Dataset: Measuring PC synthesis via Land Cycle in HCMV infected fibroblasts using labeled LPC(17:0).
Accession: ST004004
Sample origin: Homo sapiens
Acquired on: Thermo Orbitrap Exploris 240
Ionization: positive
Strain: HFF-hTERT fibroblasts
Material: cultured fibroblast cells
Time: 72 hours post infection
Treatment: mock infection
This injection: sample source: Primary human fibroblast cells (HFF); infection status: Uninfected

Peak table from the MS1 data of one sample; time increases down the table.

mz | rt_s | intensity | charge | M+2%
562.4097 | 439 | 2.1e5 | - | -
757.6017 | 439 | 1.9e5 | - | -
341.2684 | 439 | 1.6e5 | - | -
502.4101 | 440 | 3.5e5 | - | -
776.5190 | 440 | 3.3e5 | - | -
853.5272 | 440 | 1.6e5 | - | -
426.3658 | 441 | 6.1e5 | - | -
786.4828 | 441 | 3.9e5 | - | -
1538.0808 | 441 | 3.9e5 | 1 | -
489.2246 | 441 | 3.8e5 | - | -
939.5917 | 441 | 3.8e5 | - | -
657.5816 | 441 | 3.7e5 | - | -
737.5302 | 441 | 3.4e5 | - | -
607.5078 | 441 | 2.3e5 | - | -
874.5532 | 441 | 1.9e5 | - | -
679.5973 | 442 | 5.3e5 | 1 | -
822.5389 | 442 | 2.5e5 | - | -
1497.0504 | 442 | 2.1e5 | - | -
868.6409 | 442 | 1.7e5 | - | -
279.1590 | 442 | 1.5e5 | - | -
1100.9395 | 443 | 6.6e5 | - | -
1077.0343 | 443 | 5.4e5 | - | -
413.3777 | 443 | 4.5e5 | - | -
817.5770 | 443 | 4.0e5 | - | -
637.6238 | 443 | 3.7e5 | - | -
723.5132 | 443 | 3.2e5 | - | -
578.5310 | 443 | 2.8e5 | - | -
572.4366 | 443 | 1.7e5 | - | -
576.4749 | 443 | 6.5e5 | - | -
1470.0288 | 443 | 5.9e5 | 1 | -
1473.0513 | 443 | 4.9e5 | - | -
759.2209 | 443 | 4.1e5 | - | -
816.6072 | 443 | 2.7e5 | - | -
1485.9527 | 443 | 2.0e5 | - | -
1468.9247 | 444 | 5.6e5 | 1 | -
1490.9073 | 444 | 5.2e5 | - | -
821.5871 | 444 | 4.8e5 | - | -
858.5992 | 444 | 4.7e5 | - | -
778.5731 | 444 | 2.5e5 | - | -
532.4360 | 444 | 2.5e5 | - | -
